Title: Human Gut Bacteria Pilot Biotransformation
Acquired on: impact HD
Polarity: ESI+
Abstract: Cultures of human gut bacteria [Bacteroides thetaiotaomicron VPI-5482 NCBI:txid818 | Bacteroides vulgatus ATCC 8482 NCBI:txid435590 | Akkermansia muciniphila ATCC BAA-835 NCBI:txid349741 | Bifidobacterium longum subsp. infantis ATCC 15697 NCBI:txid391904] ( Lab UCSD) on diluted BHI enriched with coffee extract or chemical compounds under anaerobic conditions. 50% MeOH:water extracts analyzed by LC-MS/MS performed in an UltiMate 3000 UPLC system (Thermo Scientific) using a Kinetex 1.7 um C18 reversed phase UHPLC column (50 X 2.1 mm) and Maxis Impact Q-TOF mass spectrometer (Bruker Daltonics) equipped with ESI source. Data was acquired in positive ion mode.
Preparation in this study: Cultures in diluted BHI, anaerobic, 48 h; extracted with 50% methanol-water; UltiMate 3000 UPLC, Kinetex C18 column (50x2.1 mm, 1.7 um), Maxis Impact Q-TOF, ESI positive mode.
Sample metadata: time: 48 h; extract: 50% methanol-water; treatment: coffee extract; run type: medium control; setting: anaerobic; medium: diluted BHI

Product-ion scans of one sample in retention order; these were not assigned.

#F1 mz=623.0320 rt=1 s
         m/e    Abundance
=========================
     287.927            3
     289.923            4
     291.919            3
     331.939            9
     351.945            6
     353.942            5
     393.960           16
     395.958            4
     413.967           10
     415.964           14
     455.981           15
     457.975            5
     475.986           20
     477.982           33
     540.003           78
     541.004            9
     558.015           27
     623.032          100

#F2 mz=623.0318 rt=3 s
         m/e    Abundance
=========================
     289.925            5
     331.939            8
     351.946            8
     353.940            4
     393.959           16
     413.967           12
     415.962           11
     455.979           13
     457.977            5
     475.987           16
     477.984           27
     540.003           82
     541.007           10
     558.014           29
     559.017            4
     623.032          100

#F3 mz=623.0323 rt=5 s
         m/e    Abundance
=========================
     289.926            6
     331.938            9
     351.945            6
     353.941            5
     393.960           14
     413.968           11
     415.963           10
     455.979           16
     457.977            4
     475.988           15
     477.983           30
     540.002           83
     541.006           10
     558.014           28
     623.033          100

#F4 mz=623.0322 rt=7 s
         m/e    Abundance
=========================
     289.924            5
     331.939            8
     351.945            6
     353.940            4
     393.960           17
     413.968           10
     415.962           10
     455.979           16
     457.978            5
     475.988           19
     477.983           33
     540.002           80
     541.003            8
     558.014           31
     623.032          100

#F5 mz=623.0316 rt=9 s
         m/e    Abundance
=========================
     289.926            4
     331.938            6
     351.945            6
     393.959           16
     413.967           10
     415.962           12
     455.980           12
     457.977            5
     475.987           16
     477.982           31
     540.002           85
     541.006            8
     558.014           30
     559.017            4
     623.032          100

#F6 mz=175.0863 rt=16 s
         m/e    Abundance
=========================
      70.010          100
      71.012            8
      72.025            6
      98.013            7
     100.956           39
     116.026           22
     130.057           50
     158.057            9

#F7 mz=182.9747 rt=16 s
         m/e    Abundance
=========================
      96.007            4
     100.956          100
     101.959            8
     102.953           96
     103.954            6
     104.946           73
     119.009            5
     120.968            4
     123.002            5
     136.036            7

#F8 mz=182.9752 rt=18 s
         m/e    Abundance
=========================
      91.005           34
      95.001           13
     100.956           90
     101.958            6
     102.952          100
     104.946           27
     107.005           11
     119.006           33
     120.010            3
     123.003           15
     124.005            3
     136.037           20
     137.038            6
     147.006            6

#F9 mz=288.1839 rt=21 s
         m/e    Abundance
=========================
      70.010           42
      84.030            7
      86.046           25
     112.042           26
     115.043            9
     116.027           26
     130.057           17
     140.042            8
     158.057           21
     175.087          100
     176.089            8
     181.065           14
     209.064            9
     212.100            9
     228.145            9
     229.130           20
     271.157           25
     288.184           42

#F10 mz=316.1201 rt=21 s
         m/e    Abundance
=========================
      70.010           19
      72.026           12
      84.030           62
      86.046           31
     110.026           18
     129.062          100
     130.009           19
     130.047           14
     136.036           56
     142.993           35
     143.080           26
     165.021           19
     182.050           21
     187.077           14
     196.065           28
     201.033           25
     202.040           16
     316.122           56

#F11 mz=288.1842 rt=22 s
         m/e    Abundance
=========================
      70.010           47
      84.029           13
      86.046           33
      98.013            9
     110.026           11
     112.043           24
     115.043           10
     116.027           22
     129.061           16
     130.057           12
     132.063            8
     157.072            8
     158.058           20
     175.087          100
     212.103           11
     229.130           16
     271.155           31
     288.184           52

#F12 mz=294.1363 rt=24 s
         m/e    Abundance
=========================
      72.027            8
      84.030           17
      86.046           13
      86.981            8
      87.989            9
     111.995            9
     120.038           16
     128.066           12
     132.062           13
     136.037            6
     143.020           11
     161.034           21
     212.101           33
     217.129            7
     230.114          100
     231.117           11
     258.112           38
     276.125           21

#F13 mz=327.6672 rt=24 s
         m/e    Abundance
=========================
      70.010            6
      84.030           45
      86.046           12
     110.027          100
     111.030            6
     127.045           15
     129.062           23
     136.037            4
     155.046           15
     156.042            8
     173.059            4
     175.086            5
     187.041            5
     209.075            8
     227.089           44
     228.091            5
     251.128            4
     298.122            7

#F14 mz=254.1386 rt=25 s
         m/e    Abundance
=========================
      70.010            3
      98.012            9
      98.928            2
     110.027            3
     111.029            1
     122.054            2
     125.029           20
     126.032            1
     154.038            2
     166.099            1
     167.084           26
     168.087            2
     169.100            2
     194.099            5
     195.083          100
     196.086           10
     197.098            4
     254.139            9

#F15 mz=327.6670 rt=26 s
         m/e    Abundance
=========================
      70.010           12
      84.030           48
      86.046           14
     110.026          100
     120.038           47
     127.046           30
     129.062           26
     132.040           14
     155.046           39
     156.043            9
     166.052           38
     173.059           11
     209.076            9
     227.089           41
     246.089           12
     264.102           30
     292.099           21
     310.112           26

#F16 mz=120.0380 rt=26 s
         m/e    Abundance
=========================
      64.982            2
      74.969            2
      76.986           12
      77.994            2
      79.996            2
      80.981            4
      91.005           39
      92.009            6
      93.009            2
      95.001            6
     102.000            7
     103.008          100
     104.011           13
     104.998           25
     106.002            1
     117.016            3
     118.022            7
     120.038           12

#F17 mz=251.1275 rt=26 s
         m/e    Abundance
=========================
      70.010            3
      82.001            5
      83.009            4
      86.046            4
      92.996            4
      95.012            4
      98.013            8
     110.026           71
     111.030            4
     120.038            3
     125.030           20
     166.027            6
     167.084           30
     178.102           22
     194.099            5
     195.083          100
     223.130            6
     251.128           17

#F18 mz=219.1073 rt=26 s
         m/e    Abundance
=========================
      59.986            5
      72.027           22
      84.030           10
      86.046          100
      87.049            7
      98.929            5
     110.026           15
     116.942            5
     128.990            5
     130.025           17
     132.005           19
     132.061           37
     142.953            6
     145.944            6
     157.041           13
     158.024           14
     160.967           16
     173.095           11

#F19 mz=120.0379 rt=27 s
         m/e    Abundance
=========================
      64.983            3
      76.985           19
      77.993            2
      80.982            4
      91.005           60
      92.008            6
      93.016            2
      95.001            8
      96.003            2
     101.999           10
     103.008          100
     104.010           10
     104.998           28
     106.001            4
     117.011            2
     118.022           12
     120.039           14

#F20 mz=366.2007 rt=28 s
         m/e    Abundance
=========================
      86.046           10
     110.026          100
     111.029            6
     120.038            9
     129.061            9
     132.062           13
     138.027            6
     156.041           12
     166.027           52
     178.102           20
     190.104            6
     203.110           15
     223.129           20
     234.100           29
     235.095           23
     251.128           26
     253.107           10
     281.130            8

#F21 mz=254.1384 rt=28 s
         m/e    Abundance
=========================
      70.010            4
      98.012           12
      98.928            5
     110.026            3
     116.942            3
     122.054            2
     124.071            2
     125.029           22
     152.070            2
     154.037            2
     167.084           28
     168.087            2
     169.100            5
     194.099            5
     195.083          100
     196.086            9
     197.098            5
     254.138           10

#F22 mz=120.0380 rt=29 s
         m/e    Abundance
=========================
      64.981            4
      76.986           14
      77.991            2
      79.994            2
      80.982            3
      91.005           48
      92.009            4
      93.006            2
      95.001            9
      96.003            1
     102.000            8
     103.008          100
     104.011           15
     104.998           29
     106.004            2
     117.014            4
     118.022            7
     120.038           16

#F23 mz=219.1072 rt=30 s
         m/e    Abundance
=========================
      70.010           21
      72.027            9
      84.030           17
      86.046          100
      94.961            9
      98.928            9
     110.026           14
     120.037           12
     130.024           67
     132.004           51
     132.061           36
     145.940           19
     157.041           19
     158.025           52
     158.973            9
     160.967           52
     173.097           11
     175.055           11

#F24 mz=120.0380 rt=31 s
         m/e    Abundance
=========================
      64.982            2
      76.985           15
      91.005           66
      92.007            2
      93.021            4
      94.014            2
      95.001           11
     101.998            8
     103.008          100
     104.012            9
     105.000           24
     106.003            5
     117.011            2
     118.021           13
     120.038           17

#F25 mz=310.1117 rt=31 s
         m/e    Abundance
=========================
      70.010           10
      74.006           16
      84.030           16
      86.046          100
     110.026           11
     120.038           35
     129.062           17
     130.026            9
     132.041           27
     132.062           19
     136.037           12
     161.036            8
     187.113           13
     231.146           46
     233.126           30
     246.089            8
     264.102           20
     292.099           11

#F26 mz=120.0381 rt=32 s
         m/e    Abundance
=========================
      64.984            4
      76.986           11
      80.984            2
      88.987            2
      91.005           43
      92.008            3
      93.010            2
      95.000            8
     101.999            6
     103.008          100
     104.012           10
     104.998           18
     106.003            2
     107.974            2
     118.021            8
     120.038           15

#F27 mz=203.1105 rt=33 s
         m/e    Abundance
=========================
      69.015            2
      70.011           11
      84.029            9
      86.046          100
      87.049            3
      96.031            2
     100.955            2
     104.002            2
     110.027            4
     110.049            2
     132.062           36
     140.974            2
     157.098            5
     160.043            3

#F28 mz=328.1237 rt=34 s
         m/e    Abundance
=========================
      86.046           13
     103.008           12
     110.026           21
     120.038           77
     129.062           13
     130.024           13
     132.041           75
     143.020           15
     144.042           17
     161.033           23
     162.057           18
     166.052           24
     178.054           14
     246.089           32
     264.102          100
     265.105           15
     292.099           61
     310.112           31

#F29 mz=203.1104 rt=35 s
         m/e    Abundance
=========================
      70.010           19
      83.008            5
      84.029           15
      86.046          100
      87.052           11
      92.993            4
     110.026           12
     120.037            5
     123.014            3
     130.023            4
     130.047            4
     132.063           17
     133.064            5

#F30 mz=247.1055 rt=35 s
         m/e    Abundance
=========================
      70.010           10
      84.030           15
      86.046           76
      87.989           11
     103.008           11
     104.011           11
     109.979            8
     110.026           20
     113.064           14
     116.028           12
     120.038          100
     121.042           94
     132.062           41
     141.064           22
     143.080           13
     166.053           19
     167.056           12
     181.066            8

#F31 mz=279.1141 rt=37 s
         m/e    Abundance
=========================
      70.010            6
      84.030            3
      86.046            4
      91.005           20
     107.003            2
     110.027            4
     116.027           26
     118.023            3
     119.006           21
     120.038            7
     129.062            3
     132.062            6
     136.036          100
     137.039            7
     175.054            2
     200.041            2
     201.095            2
     203.110            3

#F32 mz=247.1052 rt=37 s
         m/e    Abundance
=========================
      70.010           15
      84.030           30
      86.046          100
      87.989           17
     109.978           22
     110.027           35
     113.064           20
     116.028           20
     120.038           49
     121.042           29
     129.061           11
     132.062           57
     141.064           40
     143.080           15
     156.066           12
     166.053           22
     169.065           11
     201.094           12

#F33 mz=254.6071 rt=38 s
         m/e    Abundance
=========================
      83.994            5
      98.928           37
     110.027           32
     116.943           19
     120.038           46
     125.030            8
     134.957           10
     166.052           12
     167.084           17
     175.087            5
     176.957           13
     194.099            8
     194.970           21
     195.083          100
     196.086           12
     197.096            5
     212.983            8
     227.089            6

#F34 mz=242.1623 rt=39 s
         m/e    Abundance
=========================
      84.030           38
      84.989           19
      86.046           25
     112.031           28
     112.990           17
     113.063           63
     113.998           10
     120.038           73
     129.061            8
     141.064          100
     152.107           47
     169.063           13
     170.071           19
     180.107            8
     197.135           52
     225.134          100
     226.137           10
     242.164           11

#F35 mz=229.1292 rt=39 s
         m/e    Abundance
=========================
      69.015            7
      70.010          100
      71.014            5
      72.026           13
      83.993            4
      84.029            4
      86.046           69
      87.049            2
     110.026            5
     113.063            4
     116.027           12
     118.043            1
     125.029            2
     129.062            2
     132.061            2
     141.064            6
     181.066            4
     229.128            4

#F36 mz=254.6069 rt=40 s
         m/e    Abundance
=========================
      83.993           10
      98.928           51
     110.026           53
     116.942           29
     120.038           34
     125.029           10
     134.956           15
     148.075            8
     166.053           11
     167.084           19
     175.088            8
     176.957           23
     194.098            8
     194.970           31
     195.083          100
     196.086            9
     212.983           10
     227.087           12

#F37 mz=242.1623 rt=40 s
         m/e    Abundance
=========================
      84.030           43
      84.988           18
      86.046           24
     103.008            7
     112.031           25
     112.991           21
     113.063           63
     113.998           13
     120.038           49
     129.062            7
     141.064          100
     152.107           47
     169.064           10
     170.071           18
     197.135           52
     225.134           85
     226.137            9
     242.163            8

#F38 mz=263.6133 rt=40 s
         m/e    Abundance
=========================
      83.993           29
      86.046           12
     102.009            4
     110.026          100
     111.030            6
     138.027            4
     141.027            3
     143.080           13
     156.041            5
     166.027            8
     181.076            5
     209.076            9
     223.128            3
     227.088           41
     228.091            4
     234.100            3
     245.116            3
     251.128            5

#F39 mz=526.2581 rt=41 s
         m/e    Abundance
=========================
      86.046           14
     110.026           91
     111.029            6
     129.062            6
     138.027            5
     156.042            7
     159.041            5
     187.040           11
     209.075           15
     227.088          100
     228.092           14
     341.204            6
     391.198            9
     409.211           10
     419.196            6
     437.206           15
     508.246           16
     526.258           37

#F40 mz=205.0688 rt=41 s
         m/e    Abundance
=========================
      91.005            8
     115.010           21
     116.014            4
     117.015           16
     118.022          100
     119.025            8
     130.024           21
     132.040           32
     142.027           26
     143.035           52
     144.043           47
     145.046            4
     146.022           94
     147.026            8
     155.024            3
     159.057           16
     170.027           18
     188.040           13

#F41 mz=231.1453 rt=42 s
         m/e    Abundance
=========================
      67.994            1
      69.015            5
      70.010           31
      71.015            2
      72.027           18
      83.993            3
      84.029            6
      86.046          100
      87.049            4
     110.027            3
     113.064            1
     116.027           11
     118.043            3
     132.062            2
     138.053            1
     142.067            3
     175.084            2
     229.124            2

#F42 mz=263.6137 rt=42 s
         m/e    Abundance
=========================
      83.994           29
      86.046           12
     102.008            4
     110.026          100
     111.030            6
     129.061            3
     138.027            3
     141.027            3
     143.080           12
     156.041            6
     166.028            8
     181.077            5
     209.076            9
     223.131            3
     227.089           35
     228.091            3
     234.100            4
     251.129            4

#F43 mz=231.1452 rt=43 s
         m/e    Abundance
=========================
      69.015            3
      70.010           34
      71.014            3
      72.026           26
      73.028            1
      83.993            6
      84.028            3
      86.046          100
      87.049            4
     110.026            3
     116.027           22
     120.038            1
     130.026            1
     132.060            4
     156.041            1
     175.087            2
     186.904            1
     229.128            1

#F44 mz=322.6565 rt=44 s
         m/e    Abundance
=========================
      86.009           52
      86.046           62
     112.042           12
     115.043           12
     116.027           23
     129.061           15
     132.062           12
     143.043           35
     143.080          100
     158.057           27
     159.043           19
     171.044           32
     173.096           15
     175.086           58
     187.040           12
     201.095           11
     269.104           13
     304.144           12

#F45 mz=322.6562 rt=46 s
         m/e    Abundance
=========================
      70.010           17
      84.030           17
      86.010           43
      86.046           70
     110.026           18
     112.043           17
     116.027           29
     120.038           17
     129.062           35
     132.062           20
     143.043           38
     143.080          100
     158.057           33
     159.045           23
     159.053           26
     171.044           26
     173.096           24
     175.086           68

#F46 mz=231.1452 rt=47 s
         m/e    Abundance
=========================
      69.015            6
      70.010           41
      71.014            3
      72.027           12
      74.007            2
      83.994            7
      84.030            7
      86.046          100
      87.049            6
     110.025            4
     116.027           44
     129.061            2
     132.064            2
     155.046            2
     155.083            3
     175.085            3
     183.079            4
     192.933            2

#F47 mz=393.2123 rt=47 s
         m/e    Abundance
=========================
      86.010            7
      86.046           12
     120.038           16
     164.073           32
     168.067            8
     189.057           23
     194.088           10
     196.067            7
     196.104           16
     212.101           28
     230.113          100
     231.117           13
     231.144            7
     309.164           68
     310.168           10
     339.177           11
     357.189           26
     375.201            8

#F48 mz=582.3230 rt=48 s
         m/e    Abundance
=========================
      70.010            4
      84.030            9
     129.025            5
     129.061          100
     130.065            7
     212.076            5
     215.112           50
     216.114            6
     240.074            5
     240.110           21
     241.114            3
     343.219           10
     351.153            9
     368.181            8
     414.225            8
     454.221            5
     465.239            9
     582.323           64

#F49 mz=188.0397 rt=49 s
         m/e    Abundance
=========================
      91.005           18
     115.011           39
     116.016            8
     117.014           19
     118.022          100
     119.026            8
     127.013            2
     128.011            2
     141.019            3
     142.027           27
     143.035           81
     144.042           30
     145.044            2
     146.022           33
     147.027            3
     155.024            6
     170.026           10
     188.040            2

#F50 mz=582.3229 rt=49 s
         m/e    Abundance
=========================
      70.010            3
      84.030            7
     129.025            5
     129.061          100
     130.065            8
     212.075            4
     215.112           50
     216.115            6
     240.074            5
     240.110           19
     241.113            3
     343.219            9
     351.152           10
     368.181            7
     414.225            7
     454.221            3
     465.238            9
     582.323           59

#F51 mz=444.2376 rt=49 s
         m/e    Abundance
=========================
      70.010           14
      86.046           10
     129.061            5
     130.009           13
     133.021            3
     147.039           48
     148.041            3
     169.100            3
     173.095           25
     174.098            3
     185.132            3
     201.093            3
     213.060            5
     227.077           12
     230.088           25
     231.091            3
     244.106          100
     245.108           12

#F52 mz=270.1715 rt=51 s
         m/e    Abundance
=========================
      70.010            2
      86.046            5
      98.013           22
     110.017            3
     113.063            6
     138.089           11
     141.064           14
     148.935            6
     166.089           11
     166.949            4
     183.118           71
     184.121            7
     192.932            5
     210.945            5
     211.117          100
     212.120            9
     253.143            5
     270.172           18

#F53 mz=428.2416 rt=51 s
         m/e    Abundance
=========================
      70.010           10
      83.994            2
      86.046           11
     110.026            4
     127.045            2
     129.062            7
     130.010           15
     143.044            3
     147.039           54
     148.042            4
     155.045            4
     157.098           14
     171.043            4
     185.098            2
     187.076            3
     227.077           12
     244.106          100
     245.109           11

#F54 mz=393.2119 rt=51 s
         m/e    Abundance
=========================
      86.010           18
      86.046           15
     120.038           36
     129.061           11
     150.055           10
     164.073           34
     177.070           12
     189.056           52
     194.088            9
     196.104           14
     198.084           11
     212.101           28
     216.096           23
     230.113          100
     231.117           12
     309.164           65
     339.176           13
     357.190           25

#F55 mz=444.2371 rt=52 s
         m/e    Abundance
=========================
      70.010           16
      86.046           11
     115.043            2
     129.061            6
     130.009           14
     133.021            3
     147.039           51
     148.042            4
     173.095           27
     174.099            3
     185.134            3
     201.094            3
     213.059            6
     227.078           13
     230.088           26
     231.092            3
     244.105          100
     245.108           13

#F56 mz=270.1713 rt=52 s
         m/e    Abundance
=========================
      84.030            3
      86.046            6
      98.012           25
     110.016            4
     113.063            7
     138.088            9
     141.063           15
     148.935            8
     166.088           10
     166.948            3
     183.117           70
     184.121            5
     192.931            5
     210.945            5
     211.117          100
     212.120           12
     253.143            5
     270.171           16

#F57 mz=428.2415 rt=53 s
         m/e    Abundance
=========================
      70.010           11
      83.993            2
      84.030            2
      86.046            9
     110.027            3
     127.045            2
     129.062            5
     130.009           16
     143.043            2
     147.039           53
     148.042            4
     155.045            3
     157.098           16
     171.043            3
     185.097            2
     227.077           13
     244.105          100
     245.109           12

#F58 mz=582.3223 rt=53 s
         m/e    Abundance
=========================
      70.010            4
      84.030            8
     129.025            4
     129.061          100
     130.065            7
     212.075            4
     215.112           50
     216.115            6
     240.074            6
     240.111           17
     244.142            4
     343.219            8
     351.153            8
     368.180            7
     414.224            9
     459.250            4
     465.239            7
     582.324           57

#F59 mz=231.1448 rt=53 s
         m/e    Abundance
=========================
      69.014            2
      70.010           38
      72.026          100
      73.031            4
      74.007            3
      83.994           12
      84.030            7
      86.046           63
      87.049            4
     110.027            6
     116.027           63
     117.030            4
     129.063            4
     132.061            9
     132.917            3
     138.052            4
     175.087            2
     183.081            4

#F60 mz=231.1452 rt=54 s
         m/e    Abundance
=========================
      69.015            2
      70.010           21
      71.014            2
      72.027          100
      73.030            4
      74.006            2
      83.994            5
      84.029            4
      86.046           53
      87.050            4
     110.027            2
     116.027           39
     117.030            4
     132.062            7
     132.919            2
     148.934            2
     150.935            2
     175.086            3

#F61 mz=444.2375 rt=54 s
         m/e    Abundance
=========================
      70.010           13
      86.046            9
     129.061            5
     130.009           14
     133.021            2
     147.039           49
     148.042            3
     169.100            2
     173.096           27
     174.099            2
     185.134            3
     201.095            2
     213.059            5
     227.077           12
     230.089           24
     231.091            3
     244.106          100
     245.109           14

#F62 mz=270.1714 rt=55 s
         m/e    Abundance
=========================
      84.030           11
      86.046            9
      98.013           23
     110.023            9
     113.063            7
     132.917            8
     138.088           11
     141.064           17
     148.935           24
     150.930            8
     166.088           12
     166.948           13
     183.118           79
     192.932           20
     210.944           21
     211.117          100
     212.120           11
     270.172           18

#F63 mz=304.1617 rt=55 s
         m/e    Abundance
=========================
      72.026            6
      84.030            8
      86.046           22
      91.005            9
      98.012           19
     110.026           15
     116.027            8
     120.038           21
     129.061           13
     172.078            8
     175.054           14
     200.078           19
     217.107           52
     218.111            7
     245.105          100
     246.108           17
     287.131            6
     304.160           20

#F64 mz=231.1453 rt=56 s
         m/e    Abundance
=========================
      69.014            2
      70.010           24
      72.026          100
      73.030            4
      83.994            6
      84.029            3
      86.046           49
      87.050            3
     110.027            2
     116.027           41
     117.031            3
     120.037            1
     129.061            1
     132.061            7
     132.918            1
     148.934            2
     150.932            2
     183.082            1

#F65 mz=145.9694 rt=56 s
         m/e    Abundance
=========================
      70.904           10
      72.884           10
      85.952            8
      90.899           16
      91.005           47
      94.961           23
     103.968            8
     115.010           11
     115.933           12
     115.961            8
     116.015            8
     116.866           37
     117.014           39
     117.930           16
     118.021           19
     134.880          100
     143.035           15
     144.043           10

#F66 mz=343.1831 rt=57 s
         m/e    Abundance
=========================
      70.010           36
      83.994            6
      84.030           10
      86.046           20
     110.027           29
     120.038            7
     127.045          100
     128.049            6
     129.061           13
     136.036            5
     143.080            7
     155.046           70
     156.046            8
     173.060           11
     183.081            9
     183.119           15
     227.087            6
     263.118            9

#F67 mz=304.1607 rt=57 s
         m/e    Abundance
=========================
      70.010           12
      83.993           12
      84.030           13
      86.046           41
      98.013           17
     110.027           29
     116.027           18
     120.038           27
     129.061           27
     172.079           11
     175.055           17
     175.086           10
     200.078           19
     217.107           65
     227.089           10
     245.105          100
     246.107           17
     304.159           19

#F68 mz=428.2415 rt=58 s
         m/e    Abundance
=========================
      70.010           10
      86.046            9
     110.027            2
     115.043            2
     129.062            4
     130.009           15
     147.039           52
     148.042            4
     155.046            2
     157.098           14
     158.102            2
     185.098            2
     198.094            2
     226.093            2
     227.077           11
     244.106          100
     245.109           12
     260.103            2

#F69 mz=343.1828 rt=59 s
         m/e    Abundance
=========================
      70.010           51
      83.993           10
      84.029           11
      86.046           25
     110.026           39
     127.045          100
     129.061           20
     130.024           10
     136.037            9
     143.080            8
     155.046           76
     156.047            9
     173.059           11
     183.081            9
     183.117           16
     227.084            7
     263.118            9
     284.120           14

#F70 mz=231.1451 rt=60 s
         m/e    Abundance
=========================
      70.011           25
      72.026          100
      73.031            2
      83.992            2
      84.029            5
      86.046           46
      87.050            3
     110.026            2
     116.027           42
     117.031            3
     120.038            3
     129.062            2
     130.026            2
     132.061            9
     132.919            2
     148.935            2
     150.933            2
     186.903            2

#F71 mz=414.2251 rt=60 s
         m/e    Abundance
=========================
      70.010           15
      83.994            2
      84.030            3
      86.046           12
     110.026            2
     127.045            4
     129.062            4
     130.009           19
     136.037            2
     143.080           23
     147.039           59
     148.041            3
     155.046            8
     198.095            2
     227.077           12
     228.081            2
     244.106          100
     245.109           13

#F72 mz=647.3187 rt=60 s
         m/e    Abundance
=========================
     227.087            5
     229.129            7
     244.115           16
     255.086            6
     272.114            8
     355.158            4
     470.229            8
     556.294            7
     566.291           14
     567.295            4
     583.318           99
     584.322           31
     585.325            6
     630.291            4
     632.296            3
     644.335            9
     645.337            6
     647.319          100

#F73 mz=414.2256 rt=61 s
         m/e    Abundance
=========================
      70.010           17
      83.994            2
      84.030            3
      86.046           10
     101.024            2
     110.027            3
     127.046            3
     129.061            5
     130.009           19
     143.080           22
     147.039           65
     148.042            5
     155.046            5
     171.043            3
     171.079            2
     227.078           12
     244.106          100
     245.109           13

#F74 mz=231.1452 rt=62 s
         m/e    Abundance
=========================
      69.016            6
      70.010           59
      72.027           80
      73.028            7
      83.994            5
      84.031            9
      86.046           98
      87.049            6
     110.025            9
     112.042            5
     113.068            4
     116.027          100
     117.030           11
     132.062           13
     132.919           10
     141.063            4
     150.917            5
     155.044            4
